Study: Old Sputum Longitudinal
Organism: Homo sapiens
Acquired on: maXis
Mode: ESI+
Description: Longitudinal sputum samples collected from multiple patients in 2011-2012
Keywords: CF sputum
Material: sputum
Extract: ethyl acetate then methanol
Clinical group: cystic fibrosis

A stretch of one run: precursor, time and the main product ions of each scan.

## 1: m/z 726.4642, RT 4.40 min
                  m/z    relative abundance
              540.808                     8
              540.618                     8
              438.194                    18
              437.189                    44
              376.186                    10
              329.840                     7
              314.251                     7
              313.248                    25
              312.295                     8
              312.248                   100
              311.799                     8
              285.867                     7
              173.124                     7
              110.065                     7

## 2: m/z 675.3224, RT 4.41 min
                  m/z    relative abundance
              580.984                    17
              574.991                    17
              514.143                    19
              462.850                    19
              460.196                    22
              455.220                    18
              438.192                    50
              437.192                   100
              422.860                    19
              387.228                    17
              384.321                    17
              295.886                    19
              262.125                    18
              141.103                    20

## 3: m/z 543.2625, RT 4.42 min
                  m/z    relative abundance
              476.257                    21
              467.136                    17
              445.971                    17
              439.199                    16
              438.190                    56
              437.187                   100
              437.025                    19
              431.821                    18
              401.805                    19
              377.251                    19
              346.904                    18
              341.033                    17
              294.939                    21
              119.081                    21

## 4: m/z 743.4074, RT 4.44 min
                  m/z    relative abundance
              741.360                    19
              724.545                    23
              676.678                    19
              658.287                    18
              600.836                    21
              582.759                    19
              545.937                    21
              454.164                    18
              453.151                    18
              438.192                    47
              437.192                   100
              329.251                    18
              200.109                    20
              184.072                    21

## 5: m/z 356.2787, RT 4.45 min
                  m/z    relative abundance
              338.356                    65
              331.203                    66
              322.960                    14
              319.192                    52
              280.850                    38
              273.115                    32
              272.258                   100
              251.063                    37
              209.007                    58
              203.910                    60
              191.100                    25
              139.947                    57
              106.080                    74
               86.019                    98

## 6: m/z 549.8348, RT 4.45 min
                  m/z    relative abundance
              510.514                    62
              501.282                    75
              487.947                    82
              449.900                    65
              437.209                    78
              386.238                    57
              380.271                    66
              353.217                    63
              215.137                    70
              201.121                    58
              147.073                   100
              140.062                    79
              130.041                    57
              115.950                    74

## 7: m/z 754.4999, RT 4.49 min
                  m/z    relative abundance
              634.460                    28
              622.882                    30
              542.294                    28
              455.139                    33
              438.190                    43
              437.195                    72
              341.284                    44
              340.276                   100
              335.278                    28
              333.074                    33
              298.160                    28
              187.141                    31
              160.053                    32
              107.963                    27

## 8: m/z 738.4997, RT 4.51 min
                  m/z    relative abundance
              705.325                    23
              623.219                    25
              621.894                    31
              480.761                    28
              440.184                    22
              438.196                    40
              437.193                   100
              417.513                    28
              399.221                    25
              246.085                    20
              217.111                    23
              186.113                    21
              136.067                    28
              123.934                    21

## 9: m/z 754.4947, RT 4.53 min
                  m/z    relative abundance
              636.692                    17
              561.305                    20
              541.618                    18
              445.144                    17
              437.190                   100
              369.189                    24
              343.684                    18
              341.283                    15
              340.277                    82
              327.157                    17
              196.080                    15
              133.989                    17
              130.104                    16
              119.037                    15

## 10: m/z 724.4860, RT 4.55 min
                  m/z    relative abundance
              658.742                    22
              590.827                    22
              488.699                    22
              487.130                    22
              453.159                    40
              440.205                    28
              438.194                    22
              437.257                    22
              437.190                   100
              308.225                    28
              285.141                    22
              258.142                    21
              200.056                    25
              197.120                    21

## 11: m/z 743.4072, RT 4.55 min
                  m/z    relative abundance
              559.224                    24
              526.807                    30
              439.191                    50
              438.193                    82
              437.194                   100
              417.200                    25
              350.143                    27
              336.902                    24
              311.189                    27
              255.115                    34
              254.143                    28
              245.116                    25
              207.095                    26
              187.100                    25

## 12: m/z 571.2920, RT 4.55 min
                  m/z    relative abundance
              560.853                    15
              471.161                    19
              463.270                    19
              455.806                    20
              453.168                    15
              438.195                    33
              437.190                   100
              396.880                    28
              382.105                    23
              368.676                    22
              316.659                    17
              311.122                    21
              276.168                    18
              126.054                    16
